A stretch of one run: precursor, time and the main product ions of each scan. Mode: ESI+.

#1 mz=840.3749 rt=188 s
#m/z RelativeIntensity
86.0635 0.18
133.0580 0.14
173.0601 0.15
188.0690 0.14
189.0853 0.16
228.1459 0.24
233.1575 0.19
253.1291 0.14
274.0977 0.14
289.1197 0.14
343.1821 0.17
346.1356 0.28
360.1876 0.16
376.2009 0.15
387.0062 0.14
402.1528 0.15
404.1564 0.14
432.2208 0.15
456.2045 0.20
516.2410 0.17
580.2185 0.16
603.2767 0.18
667.8101 0.15
673.3026 0.19
690.3109 0.20
727.2784 0.21
744.1033 0.18
840.3706 1.00

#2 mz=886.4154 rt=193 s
#m/z RelativeIntensity
136.0770 0.11
226.1217 0.11
316.1571 0.12
340.1849 0.14
342.1310 0.11
366.1461 0.11
387.1886 0.21
407.2792 0.12
427.1739 0.11
432.2176 0.10
448.2078 0.10
451.2172 0.11
469.2173 0.10
472.2399 0.33
473.2388 0.22
474.2256 0.10
484.3568 0.13
625.3069 0.26
633.5594 0.10
641.2756 0.18
677.9884 0.10
719.5757 0.10
736.3398 0.10
754.3588 0.12
755.3532 0.11
881.9166 0.10
883.4403 0.10
886.4091 1.00

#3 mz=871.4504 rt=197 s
#m/z RelativeIntensity
112.0503 0.08
155.0848 0.08
176.9863 0.07
183.1508 0.07
198.1341 0.09
238.1142 0.08
244.2110 0.08
262.1016 0.25
297.1551 0.16
414.2688 0.10
424.2552 0.09
429.9890 0.08
430.1956 0.50
431.1956 0.16
497.2827 0.07
531.2475 0.09
545.8690 0.08
588.2648 0.10
592.3541 0.10
610.4133 0.08
611.3600 0.08
693.3859 0.08
701.3546 0.12
720.4083 0.08
738.3995 0.12
758.3652 0.07
817.7543 0.07
871.4516 1.00

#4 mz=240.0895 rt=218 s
#m/z RelativeIntensity
71.9269 0.09
102.8798 0.07
104.0475 0.07
109.0882 0.07
110.0851 0.07
110.9796 0.08
115.0517 0.07
125.0180 0.09
125.0358 0.08
125.0669 0.07
136.9246 0.07
146.0602 0.09
154.0639 0.17
164.1450 0.07
165.0606 0.07
166.0607 0.08
166.0915 0.09
168.0756 0.11
179.0605 0.25
180.0695 0.57
180.1178 0.08
181.0687 0.11
193.0755 0.93
194.0832 1.00
195.0893 0.45
207.0583 0.07
209.1307 0.07
226.0767 0.10

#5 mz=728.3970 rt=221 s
#m/z RelativeIntensity
86.0930 0.16
98.0583 0.16
126.0540 0.15
159.0611 0.16
171.0809 0.13
183.1509 0.24
185.1011 0.13
187.1064 0.13
245.1274 0.17
251.1090 0.15
268.1274 0.13
274.1401 0.67
282.1416 0.13
308.1988 0.23
325.2564 0.13
332.0929 0.13
342.1775 0.23
371.1934 1.00
372.1955 0.44
430.2036 0.13
455.2642 0.18
457.2639 0.15
491.2063 0.13
511.2412 0.15
549.2417 0.13
560.1220 0.14
676.2408 0.15
728.3929 0.49

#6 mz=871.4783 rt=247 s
#m/z RelativeIntensity
194.0286 0.11
201.1228 0.10
213.0827 0.11
222.8875 0.10
229.1213 0.15
298.1425 0.18
298.1753 0.22
300.1248 0.10
316.1422 0.14
326.1685 0.28
327.1732 0.15
364.1449 0.12
398.2400 0.10
411.2268 0.13
429.2343 0.21
443.2536 1.00
444.2538 0.39
526.2907 0.13
577.2637 0.13
605.3562 0.15
623.3000 0.11
642.3127 0.12
694.2299 0.11
736.3944 0.20
737.3883 0.15
754.3913 0.35
755.4028 0.27
871.4775 0.46

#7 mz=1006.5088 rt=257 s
#m/z RelativeIntensity
213.0896 0.16
233.0860 0.14
298.1770 0.28
373.1943 0.13
425.2356 0.32
526.2863 0.16
540.2647 0.13
562.2744 0.13
613.3297 0.13
623.3028 0.26
640.1068 0.14
641.3129 0.45
642.3190 0.38
691.3648 0.68
694.3737 0.16
712.4437 0.12
713.3970 0.12
723.3771 0.15
740.3886 0.49
741.3923 0.32
742.3873 0.16
871.4645 0.13
887.4506 0.18
888.4567 0.14
889.4526 0.16
931.8635 0.14
988.4924 0.27
1006.5151 1.00

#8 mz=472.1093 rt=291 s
#m/z RelativeIntensity
109.0885 0.17
130.0717 0.16
159.0060 0.12
164.9079 0.11
230.1455 0.13
247.0478 1.00
247.0786 0.17
247.9627 0.13
248.0523 0.25
248.0848 0.11
249.1411 0.22
250.1493 0.15
250.1814 0.14
253.0533 0.12
255.0971 0.09
267.0967 0.13
268.9257 0.09
269.1376 0.11
274.0319 0.10
311.1269 0.09
319.0094 0.08
323.1806 0.10
337.1732 0.12
366.0516 0.14
413.2753 0.09
425.2458 0.09
455.2601 0.10
467.0547 0.09

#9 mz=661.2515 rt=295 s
#m/z RelativeIntensity
86.1134 0.10
120.0891 0.10
133.0816 0.10
144.0829 0.11
173.0942 0.08
187.0869 0.16
200.1485 0.11
227.1471 0.09
227.1786 0.11
255.1574 0.09
260.9147 0.11
272.1783 0.14
273.1852 0.17
286.1403 0.09
300.1701 0.29
328.1923 0.11
341.0498 0.10
358.2249 0.11
399.2045 0.10
413.2523 0.10
437.1953 1.00
437.2917 0.10
438.1276 0.10
438.1951 0.29
439.1893 0.13
461.1193 0.10
540.7635 0.09
599.3649 0.09

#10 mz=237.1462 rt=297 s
#m/z RelativeIntensity
108.1332 0.09
115.0520 0.10
116.9014 0.08
119.0823 0.10
131.0709 0.12
142.0804 0.11
153.0582 0.09
157.8397 0.10
166.0701 0.10
167.0721 0.16
168.0719 0.09
170.9117 0.11
172.0727 0.11
172.9524 0.12
179.0585 0.36
180.0661 0.07
180.0975 0.10
182.0734 0.14
191.1426 0.08
192.0671 0.09
193.0771 1.00
194.0858 0.95
194.1244 0.08
195.0700 0.09
195.0950 0.23
195.1179 0.09
207.0568 0.20
222.0805 0.21

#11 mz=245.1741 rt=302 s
#m/z RelativeIntensity
105.0323 0.04
115.0561 0.07
118.0606 0.06
120.0461 0.08
125.9556 0.05
130.0666 0.09
131.0447 0.04
131.0704 0.06
142.0686 0.06
145.0529 0.07
146.0651 0.05
158.0602 0.18
159.0677 1.00
160.0720 0.11
169.9230 0.08
172.0763 0.46
173.0791 0.11
175.0819 0.06
175.1082 0.06
177.0655 0.05
183.0027 0.06
186.0922 0.07
188.1123 0.07
209.0762 0.05
245.1741 0.18

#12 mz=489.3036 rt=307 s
#m/z RelativeIntensity
89.1091 0.11
140.0598 0.08
172.1202 0.12
189.0738 0.10
198.1177 0.11
199.1460 0.09
240.1836 0.10
243.1502 0.09
249.1633 0.10
252.0963 0.09
254.0982 0.12
254.1711 0.12
255.1139 0.12
325.1315 0.11
330.0495 0.10
359.1212 0.08
372.1932 0.12
378.2347 0.13
379.8486 0.11
383.6938 0.09
413.2745 0.28
414.2637 0.12
417.2171 0.09
431.2894 0.11
455.2902 0.09
470.2947 0.28
472.2938 0.10
489.2995 1.00

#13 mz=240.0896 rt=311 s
#m/z RelativeIntensity
83.9720 0.06
88.1058 0.06
108.0877 0.06
117.0658 0.06
124.1195 0.05
125.0003 0.07
130.0714 0.05
142.0733 0.05
153.0630 0.09
154.0675 0.05
159.0666 0.09
167.0726 0.09
168.0765 0.12
179.0616 0.18
180.0707 0.13
184.0778 0.09
185.0830 0.09
186.0931 0.06
192.0716 0.08
193.0760 0.79
194.0835 1.00
195.0921 0.08
197.0688 0.06
199.0836 0.08
207.0523 0.11
207.0718 0.05
226.0689 0.06
227.0702 0.05

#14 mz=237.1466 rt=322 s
#m/z RelativeIntensity
77.0406 0.10
103.0595 0.16
108.0775 0.13
110.0685 0.10
118.9220 0.14
123.0148 0.14
128.0481 0.10
128.9856 0.17
136.9317 0.10
140.0572 0.13
146.0580 0.15
152.9926 0.13
153.0630 0.14
160.0905 0.13
167.0755 0.13
168.0677 0.26
168.0871 0.13
179.0603 0.38
180.0686 0.23
192.0704 0.12
193.0750 0.88
193.1102 0.12
194.0841 1.00
194.1391 0.14
195.0961 0.12
197.0751 0.10
197.8712 0.10
235.2059 0.11

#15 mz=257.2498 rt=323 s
#m/z RelativeIntensity
80.9736 0.13
105.0345 0.11
107.0899 0.16
116.0488 0.22
118.9176 0.11
120.0467 0.15
130.0692 0.24
136.9274 0.13
144.0419 0.12
146.0618 0.14
147.0678 0.13
156.0791 0.12
158.0585 0.23
159.0688 1.00
162.0547 0.15
172.0753 0.44
175.0716 0.12
178.9514 0.12
183.0680 0.11
184.0727 0.19
185.0860 0.16
186.0933 0.35
187.0861 0.12
198.0897 0.20
203.0907 0.12
211.1164 0.13
214.1184 0.11
239.2075 0.13

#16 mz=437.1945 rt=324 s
#m/z RelativeIntensity
76.0822 0.07
122.0005 0.11
156.9944 0.08
164.9306 0.06
195.1126 0.04
209.1080 0.07
211.0615 0.04
229.1451 0.08
250.0893 0.06
251.0805 0.05
257.1105 0.09
260.8695 0.07
260.8919 0.04
278.0013 0.08
279.1659 0.07
302.0664 0.08
303.1224 0.07
334.1536 0.07
353.2343 0.05
356.2032 0.07
356.8037 0.05
359.7650 0.07
371.1118 0.08
396.2190 0.07
423.0714 0.07
428.1567 0.05
435.5055 0.05
437.1968 1.00

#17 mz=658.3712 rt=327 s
#m/z RelativeIntensity
65.0139 0.12
129.1032 0.10
132.1042 0.11
180.9088 0.11
213.0940 0.12
242.1127 0.09
244.1707 1.00
244.2734 0.13
245.1700 0.29
296.1330 0.10
316.3380 0.11
333.2860 0.11
334.3066 0.09
341.1661 0.15
341.2187 0.10
353.0105 0.10
381.1085 0.10
397.1577 0.10
401.2327 0.13
415.8900 0.10
437.1931 0.36
445.2130 0.10
482.8102 0.10
545.2290 0.09
606.7460 0.10
617.1365 0.12
631.2710 0.09
655.2536 0.11

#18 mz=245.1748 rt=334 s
#m/z RelativeIntensity
97.0277 0.18
111.0259 0.17
117.0586 0.19
120.0499 0.19
124.0932 0.15
125.1020 0.20
130.0720 0.13
131.0764 0.13
137.0506 0.17
144.0399 0.19
145.0485 0.16
146.0654 0.18
149.0966 0.15
158.0577 0.15
159.0683 1.00
159.0907 0.21
160.0735 0.15
161.0812 0.17
162.0738 0.15
172.0782 0.43
175.0849 0.18
181.0533 0.17
186.0952 0.13
197.1311 0.14
213.0418 0.14
242.1560 0.15
243.2182 0.13
245.1723 0.22

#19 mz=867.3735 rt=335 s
#m/z RelativeIntensity
113.1303 0.13
147.1146 0.09
171.0990 0.09
215.0483 0.13
282.1364 0.10
294.1519 0.14
337.2275 0.12
356.8901 0.10
437.1972 0.17
441.0237 0.12
453.1677 1.00
454.1757 0.24
454.2803 0.10
455.1674 0.21
457.1320 0.15
470.9761 0.10
511.1196 0.11
536.9191 0.10
569.9502 0.11
585.0022 0.09
602.7953 0.15
638.8948 0.11
651.1985 0.10
694.0615 0.10
724.6938 0.09
741.0640 0.11
774.9783 0.09
830.3256 0.10

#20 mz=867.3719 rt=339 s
#m/z RelativeIntensity
138.0554 0.06
156.0420 0.07
181.0586 0.05
229.1514 0.06
251.1564 0.05
267.1714 0.06
277.1438 0.04
278.3232 0.05
301.1312 0.04
306.8604 0.05
309.9429 0.05
329.2122 0.04
433.1777 0.05
437.1933 1.00
438.1983 0.20
439.2043 0.06
439.2351 0.05
453.1674 0.58
453.2188 0.05
454.1715 0.14
455.1682 0.11
456.1703 0.05
457.0390 0.06
558.8528 0.06
644.9393 0.05
761.8754 0.04
775.7818 0.04
779.4293 0.05

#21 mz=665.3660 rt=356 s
#m/z RelativeIntensity
189.1554 0.05
193.1159 0.06
204.0935 0.06
233.0312 0.05
251.1687 0.05
253.1574 0.05
286.9583 0.05
318.1858 0.06
319.2008 0.05
325.3208 0.06
329.1396 0.06
335.1608 0.05
358.9435 0.09
380.7820 0.05
388.1997 0.06
389.1167 0.06
413.0687 0.06
424.2498 0.05
437.1942 1.00
437.2994 0.06
438.1978 0.27
439.1963 0.13
444.7385 0.05
503.3831 0.05
509.1889 0.05
511.1060 0.06
525.2693 0.05
591.0952 0.05

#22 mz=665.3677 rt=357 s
#m/z RelativeIntensity
119.0890 0.09
121.1019 0.07
164.9272 0.14
200.0415 0.10
209.1167 0.10
225.0799 0.09
231.0056 0.09
243.1374 0.09
259.0683 0.07
259.1240 0.10
289.1109 0.08
300.8378 0.10
314.8474 0.09
336.8846 0.08
362.0158 0.08
379.2670 0.08
396.1756 0.08
409.0949 0.08
411.4060 0.09
434.7261 0.08
437.1953 1.00
437.2411 0.14
437.2914 0.12
438.1994 0.45
439.1915 0.11
440.2269 0.08
467.1403 0.08
483.1899 0.08

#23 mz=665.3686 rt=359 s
#m/z RelativeIntensity
172.8848 0.09
192.1087 0.09
232.1580 0.08
246.1439 0.10
251.1057 0.10
253.1384 0.07
255.0999 0.08
265.1377 0.08
291.1084 0.10
294.1825 0.09
308.1567 0.07
319.2008 0.11
321.0004 0.09
359.0565 0.09
363.1929 0.10
369.1956 0.11
375.2206 0.07
387.1585 0.10
410.8053 0.09
435.1322 0.10
436.9836 0.09
437.1926 1.00
438.1950 0.21
448.8648 0.10
451.1799 0.07
457.2127 0.09
537.9191 0.09
565.1198 0.09

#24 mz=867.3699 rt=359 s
#m/z RelativeIntensity
204.0906 0.04
437.1977 0.14
438.1949 0.07
452.7686 0.04
453.1671 1.00
454.1712 0.31
455.1677 0.20

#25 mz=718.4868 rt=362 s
#m/z RelativeIntensity
122.9287 0.12
164.9330 0.08
184.0696 0.09
240.1952 0.10
283.2831 0.09
283.3361 0.10
284.3006 0.14
295.0797 0.09
303.1431 0.15
304.2859 1.00
305.2897 0.28
306.2858 0.09
307.2324 0.12
312.8960 0.11
336.2168 0.11
383.9887 0.09
437.1919 0.70
437.9312 0.10
438.1997 0.15
439.2009 0.19
441.2989 0.10
480.8631 0.08
489.1767 0.08
505.2309 0.08
575.5160 0.11
597.1271 0.09
627.1161 0.08
695.2816 0.11

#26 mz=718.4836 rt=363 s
#m/z RelativeIntensity
107.0487 0.08
110.0705 0.07
128.0030 0.08
184.0723 0.08
184.9792 0.09
199.1763 0.07
237.7338 0.09
249.1814 0.07
256.2568 0.07
257.2283 0.07
282.2751 0.08
299.1436 0.07
304.2861 1.00
304.8336 0.07
305.2885 0.19
313.1141 0.08
325.0482 0.08
431.2593 0.07
437.1947 0.67
438.1945 0.51
453.1603 0.12
532.6160 0.07
555.1268 0.07
575.4968 0.07
577.5141 0.13
577.5503 0.07
589.1199 0.09
631.0800 0.07

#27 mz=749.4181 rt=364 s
#m/z RelativeIntensity
119.0867 0.08
168.1372 0.10
179.1056 0.09
185.1144 0.08
216.1895 0.10
216.9764 0.08
245.1748 0.10
301.1514 0.09
334.0117 0.09
336.2206 0.11
351.1635 0.11
354.7825 0.09
402.9301 0.09
415.2085 0.11
436.8795 0.08
437.0457 0.09
437.1953 1.00
438.1982 0.35
439.1990 0.14
454.1727 0.15
482.3246 0.11
488.8955 0.12
489.1328 0.10
551.1062 0.09
551.1716 0.09
573.1149 0.09
591.9942 0.10
594.1049 0.09

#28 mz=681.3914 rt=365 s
#m/z RelativeIntensity
146.0964 0.13
187.1077 0.11
233.1616 0.18
256.9192 0.09
268.1709 0.10
270.0804 0.09
270.1858 0.15
293.1706 0.11
338.9123 0.09
346.3413 0.08
357.2167 0.10
367.2538 0.08
431.1768 0.09
437.1960 1.00
437.2522 0.09
438.1962 0.26
439.2021 0.11
452.0922 0.09
452.9337 0.09
458.1566 0.09
462.3145 0.09
467.0969 0.10
469.0063 0.08
482.1326 0.08
552.1287 0.08
600.3279 0.09
652.9798 0.08
662.1962 0.13

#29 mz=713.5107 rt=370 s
#m/z RelativeIntensity
119.0869 0.09
135.0856 0.10
186.1246 0.09
252.2713 0.15
282.2795 0.40
282.3215 0.11
283.2815 0.17
294.1823 0.09
296.2110 0.09
297.1766 0.12
298.2115 0.20
299.2225 0.11
299.3055 1.00
300.1724 0.09
300.3110 0.32
302.2726 0.15
349.2885 0.11
350.1918 0.09
360.9193 0.10
416.2297 0.10
432.2397 0.16
437.1941 0.70
438.1936 0.67
454.1719 0.09
489.1195 0.14
504.8511 0.10
575.3631 0.11
575.4823 0.09

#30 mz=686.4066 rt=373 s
#m/z RelativeIntensity
91.0409 0.07
106.0536 0.07
120.0890 0.07
133.0861 0.07
136.0632 0.06
171.1043 0.07
212.9227 0.07
213.0968 0.06
214.2271 0.09
226.1220 0.06
244.9542 0.06
265.1444 0.11
265.1833 0.06
270.1855 0.41
271.1902 0.13
272.2023 1.00
272.3232 0.10
273.2090 0.14
273.2557 0.07
274.2104 0.12
275.1583 0.08
415.2779 0.06
427.9020 0.08
437.1959 0.32
438.2004 0.19
518.1503 0.06
573.1014 0.08
684.3237 0.09

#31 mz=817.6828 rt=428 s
#m/z RelativeIntensity
104.1054 0.09
116.8585 0.09
164.9356 0.08
166.0890 0.08
184.0740 1.00
184.2148 0.09
185.0773 0.17
186.0785 0.08
188.0660 0.07
209.1452 0.08
224.0192 0.09
284.8673 0.08
286.1471 0.08
306.8562 0.09
327.1984 0.08
339.2783 0.08
349.2253 0.08
365.1501 0.09
367.2004 0.08
406.2767 0.08
445.1533 0.09
471.2734 0.08
516.8020 0.08
552.2920 0.08
577.5300 0.10
662.1500 0.08
704.9913 0.08
817.6949 0.09

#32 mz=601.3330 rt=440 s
#m/z RelativeIntensity
85.0998 0.12
90.0534 0.12
109.1041 0.12
125.1449 0.11
129.1007 0.15
133.0837 0.15
155.0122 0.17
162.1925 0.11
196.9829 0.10
277.2195 0.12
286.3154 0.10
291.2443 0.12
301.1423 0.23
302.1436 0.15
317.0661 0.10
321.2390 0.18
329.2042 0.18
335.0793 0.17
339.2309 0.11
341.3036 1.00
342.3103 0.42
353.2902 0.10
377.2567 0.10
381.9272 0.10
461.2570 0.16
496.2591 0.12
504.3103 0.37
508.3907 0.12

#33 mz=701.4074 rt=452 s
#m/z RelativeIntensity
106.0883 0.09
149.0230 0.12
157.0839 0.09
181.0583 0.12
183.2152 0.09
184.0737 1.00
229.1299 0.10
251.1811 0.10
289.2153 0.10
301.1371 0.12
315.1040 0.19
315.1474 0.13
329.1972 0.09
358.2130 0.09
361.3312 0.11
364.1897 0.09
366.2754 0.10
369.1992 0.09
377.9824 0.10
390.2820 0.09
409.2998 0.29
411.2080 0.10
416.3515 0.10
428.3292 0.09
503.1509 0.09
503.2510 0.10
555.3532 0.16
701.4075 0.58

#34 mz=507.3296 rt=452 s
#m/z RelativeIntensity
95.0637 0.08
95.0908 0.07
101.0552 0.08
105.0283 0.08
111.0404 0.09
111.0886 0.06
113.0668 0.09
118.1017 0.08
122.0597 0.06
139.0379 0.07
140.0923 0.07
151.0367 0.06
155.1317 0.07
179.1481 0.08
214.1221 0.09
224.1769 0.08
251.1174 0.07
265.1829 0.06
279.1590 0.06
294.9637 0.06
295.2334 0.08
341.0675 0.07
369.6959 0.08
459.2848 0.08
486.3889 0.08
501.3956 0.06
505.7762 0.08
507.3267 1.00

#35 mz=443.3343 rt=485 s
#m/z RelativeIntensity
95.0502 0.08
118.0867 0.10
123.1140 0.08
130.1600 0.08
144.0851 0.08
146.0196 0.09
153.0836 0.08
158.0947 0.07
158.9933 0.07
161.1361 0.09
184.0747 0.08
188.1152 0.07
191.1456 0.08
194.1835 0.08
203.2085 0.08
241.2008 0.08
270.3094 0.12
295.2408 0.08
302.1632 0.08
324.3177 0.08
329.2046 0.06
340.8622 0.07
347.3151 0.08
351.2420 0.07
429.1939 0.07
431.1564 0.08
438.2936 0.08
443.3343 1.00

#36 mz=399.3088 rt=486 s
#m/z RelativeIntensity
95.0841 0.26
115.0774 0.13
118.0866 0.11
123.1206 0.10
124.0377 0.16
124.0864 0.11
125.0026 0.12
149.1347 0.12
159.1161 0.12
161.1360 0.12
163.0899 0.12
172.1354 0.16
176.0197 0.12
184.0730 0.27
199.1174 0.13
201.0407 0.12
247.1991 0.11
259.2105 0.14
264.2687 0.15
295.3223 0.12
296.2930 0.31
298.2744 0.21
307.2918 0.11
317.1440 0.12
347.2001 0.12
347.2927 0.12
361.3350 0.12
399.3083 1.00

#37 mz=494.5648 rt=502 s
#m/z RelativeIntensity
91.0730 0.08
91.8868 0.07
122.0662 0.08
124.0885 0.09
125.0848 0.07
140.0653 0.07
141.0799 0.09
157.8697 0.08
162.9021 0.07
167.0408 0.08
177.1264 0.07
184.0773 0.07
217.1228 0.08
218.1609 0.08
230.1390 0.07
233.0553 0.07
242.3040 0.08
256.2632 0.07
267.1904 0.08
270.3091 0.07
278.1237 0.08
283.1794 0.11
348.2935 0.07
353.3946 0.07
432.4118 0.07
478.5382 0.07
478.7643 0.07
494.5622 1.00

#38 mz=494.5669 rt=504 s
#m/z RelativeIntensity
78.0753 0.07
92.8632 0.08
98.0583 0.07
109.1134 0.08
125.0005 0.07
137.0900 0.06
138.1020 0.07
140.0690 0.09
149.0911 0.07
167.0873 0.06
175.0611 0.06
176.0462 0.07
184.0740 0.19
184.9848 0.07
233.1982 0.08
240.0322 0.06
247.1681 0.06
272.3002 0.07
295.0938 0.07
299.2057 0.07
370.1628 0.07
379.1625 0.06
380.3130 0.06
430.3892 0.07
434.1750 0.06
441.8550 0.06
442.7581 0.07
494.5661 1.00

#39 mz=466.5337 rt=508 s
#m/z RelativeIntensity
121.1041 0.11
140.0748 0.17
140.1466 0.10
157.0990 0.13
158.0672 0.09
159.1187 0.10
181.1521 0.11
199.0614 0.10
200.0527 0.12
214.1339 0.12
242.2733 0.09
252.2000 0.11
269.1667 0.11
271.0420 0.10
278.2168 0.11
288.1753 0.12
293.2100 0.09
306.1536 0.10
332.2849 0.09
335.2629 0.09
340.1287 0.11
370.3463 0.10
371.4106 0.10
431.3093 0.09
437.1499 0.09
450.4836 0.10
454.5177 0.10
466.5336 1.00

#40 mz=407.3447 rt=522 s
#m/z RelativeIntensity
52.9111 0.08
77.0423 0.12
81.0714 0.08
82.0613 0.07
86.1077 0.06
95.0851 0.07
123.1206 0.07
124.9984 0.11
138.0482 0.06
149.0303 0.06
163.0087 0.06
166.0609 0.06
182.0856 0.11
184.0737 0.24
186.0867 0.06
195.0941 0.08
199.1499 0.06
208.1604 0.07
210.1873 0.06
211.1192 0.07
225.1096 0.07
241.1205 0.06
264.2696 0.13
265.2703 0.07
305.2740 0.06
366.3098 0.06
377.0247 0.07
407.3448 1.00

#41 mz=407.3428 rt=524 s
#m/z RelativeIntensity
86.0968 0.07
102.0670 0.06
106.1171 0.08
113.0965 0.09
121.0998 0.06
124.9988 0.06
128.0707 0.08
140.0693 0.07
152.0843 0.06
157.0792 0.07
171.1116 0.07
182.0876 0.14
184.0749 0.15
196.9217 0.06
203.1349 0.08
207.0407 0.07
208.1004 0.07
219.1843 0.07
237.1491 0.08
238.1450 0.08
264.2679 0.11
265.1703 0.07
268.2968 0.07
275.2012 0.07
361.3317 0.07
405.1843 0.07
405.3502 0.07
407.3419 1.00

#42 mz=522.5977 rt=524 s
#m/z RelativeIntensity
109.0989 0.11
113.0564 0.11
121.0626 0.11
125.0961 0.14
142.9540 0.14
165.0993 0.10
165.1632 0.12
220.1477 0.10
221.0837 0.10
223.1754 0.10
232.0734 0.10
232.1370 0.12
253.2050 0.12
264.2679 0.16
270.3142 0.12
274.1272 0.11
287.6863 0.11
308.2896 0.11
332.1799 0.12
343.3037 0.10
377.2104 0.13
381.3489 0.15
383.3586 0.12
412.2090 0.11
436.3276 0.11
464.5104 0.12
476.3020 0.12
522.5988 1.00

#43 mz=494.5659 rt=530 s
#m/z RelativeIntensity
85.1018 0.05
100.0723 0.04
103.0754 0.04
109.1027 0.05
141.9808 0.04
155.1142 0.05
157.0987 0.03
162.0520 0.04
166.1017 0.03
184.0746 0.04
226.0109 0.04
231.1199 0.05
243.2857 0.05
254.2570 0.04
254.2822 0.05
270.3192 0.11
271.3187 0.04
275.2467 0.05
279.2351 0.03
283.2924 0.04
286.3049 0.05
315.2243 0.04
399.8192 0.05
423.2179 0.05
451.3269 0.04
462.2456 0.04
478.5215 0.04
494.5660 1.00

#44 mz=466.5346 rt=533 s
#m/z RelativeIntensity
68.8780 0.03
72.9811 0.05
101.0692 0.04
105.0812 0.04
113.0900 0.04
115.0923 0.04
126.0560 0.05
138.1369 0.05
139.0941 0.03
149.1079 0.04
177.1581 0.03
184.0746 0.04
189.0815 0.04
199.1903 0.04
211.0383 0.04
214.2559 0.03
228.2280 0.04
242.2451 0.05
242.2842 0.12
270.3157 0.06
347.8114 0.04
363.9849 0.04
388.3012 0.04
389.9521 0.04
413.3270 0.04
423.7787 0.04
459.3103 0.04
466.5336 1.00

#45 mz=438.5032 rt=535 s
#m/z RelativeIntensity
86.0955 0.16
91.0541 0.09
126.1007 0.08
147.1145 0.11
149.0279 0.11
152.0277 0.09
155.0129 0.09
163.1153 0.09
163.1483 0.10
184.0719 0.08
198.2180 0.08
199.1482 0.08
201.1760 0.09
220.2182 0.08
233.2283 0.09
237.1549 0.09
247.9560 0.10
263.1990 0.08
265.1020 0.08
281.3087 0.12
282.3166 0.09
303.2628 0.11
326.3072 0.19
327.3064 0.12
387.1310 0.09
391.3116 0.09
416.7045 0.08
438.5033 1.00

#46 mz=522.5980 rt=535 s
#m/z RelativeIntensity
118.0888 0.08
121.0996 0.08
136.0638 0.11
137.0480 0.08
139.1035 0.09
140.0750 0.10
145.0482 0.09
152.1135 0.09
184.0712 0.17
204.0764 0.08
268.3094 0.08
270.3135 0.14
280.1929 0.08
283.0552 0.08
286.3120 0.08
302.2459 0.08
310.1699 0.10
329.2369 0.08
342.3058 0.09
346.3672 0.08
390.2938 0.08
420.3891 0.08
423.3656 0.10
424.3151 0.09
519.4175 0.10
520.3689 0.08
520.4183 0.08
522.5983 1.00

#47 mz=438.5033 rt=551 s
#m/z RelativeIntensity
83.0873 0.11
85.1017 0.12
95.0856 0.09
97.1000 0.10
100.0904 0.08
104.0527 0.09
118.9870 0.12
123.1207 0.08
125.0627 0.15
135.0887 0.11
138.1277 0.08
149.0231 0.16
151.1223 0.10
161.1271 0.09
183.9992 0.08
208.1863 0.09
237.2255 0.11
268.2934 0.08
280.2464 0.11
281.0157 0.08
284.1334 0.10
319.2648 0.09
325.6795 0.09
377.2218 0.10
377.3415 0.10
383.3272 0.09
385.2991 0.09
438.5042 1.00

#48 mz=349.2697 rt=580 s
#m/z RelativeIntensity
82.0630 0.26
83.0474 0.15
86.0955 0.19
94.0720 0.14
95.0540 0.13
96.0820 0.12
98.1074 0.15
121.1062 0.15
124.0908 0.17
124.9996 0.26
125.0737 0.14
126.1320 0.12
130.8253 0.14
149.0230 0.13
163.1178 0.19
168.0057 0.14
184.0726 1.00
207.1377 0.12
218.0934 0.14
231.1285 0.13
245.1188 0.15
247.2334 0.13
249.1783 0.13
264.2688 0.74
265.2703 0.12
292.1504 0.12
304.2780 0.13
323.3123 0.14

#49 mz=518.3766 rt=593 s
#m/z RelativeIntensity
91.9935 0.06
97.0763 0.04
111.1178 0.04
123.1219 0.05
124.0894 0.05
136.0861 0.04
173.1265 0.05
184.0906 0.06
203.1826 0.04
243.2082 0.04
249.0685 0.04
249.1529 0.04
254.2462 0.05
254.8393 0.04
270.3118 0.04
305.1310 0.27
306.1339 0.08
361.1928 1.00
362.1962 0.38
363.2025 0.07
365.7921 0.05
417.2572 0.62
418.2608 0.25
419.2670 0.05
470.3802 0.05
473.3209 0.33
474.3214 0.13
475.3223 0.05

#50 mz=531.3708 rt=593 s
#m/z RelativeIntensity
99.0448 0.07
101.0591 0.05
136.1209 0.05
178.0985 0.05
207.1032 0.06
249.0637 0.08
263.1633 0.05
305.1344 0.24
337.3182 0.07
355.0780 0.05
361.1927 1.00
362.1992 0.23
363.2056 0.06
372.2685 0.06
396.7527 0.05
415.4106 0.06
417.2554 0.61
418.2607 0.22
451.4706 0.06
473.3139 0.32
473.3832 0.08
474.3219 0.06
485.3543 0.06
487.3695 0.06
513.3908 0.05
528.5486 0.11
529.4315 0.08
529.5516 0.11

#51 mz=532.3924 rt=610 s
#m/z RelativeIntensity
83.0818 0.11
87.1048 0.12
97.1038 0.12
119.0889 0.11
119.9669 0.13
125.0870 0.11
134.1084 0.16
139.1152 0.11
169.0534 0.13
221.1070 0.11
225.1900 0.12
265.2573 0.12
266.2814 0.12
284.2973 0.13
299.7489 0.14
319.1454 0.40
375.2080 1.00
375.2607 0.22
376.2154 0.25
416.3615 0.12
426.7384 0.13
431.2695 0.24
432.2736 0.12
486.5116 0.11
487.3336 0.27
487.4098 0.16
494.4050 0.11
529.4252 0.13

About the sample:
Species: Pseudomonas aeruginosa
MS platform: maXis
Study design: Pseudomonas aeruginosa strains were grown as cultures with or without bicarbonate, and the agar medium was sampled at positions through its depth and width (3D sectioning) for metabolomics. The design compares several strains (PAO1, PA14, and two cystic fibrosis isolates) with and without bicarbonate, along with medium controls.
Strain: PACF08
Treatment: no bicarbonate (control)
Study: Bicarbonate and Pseudomonas 3D
Repository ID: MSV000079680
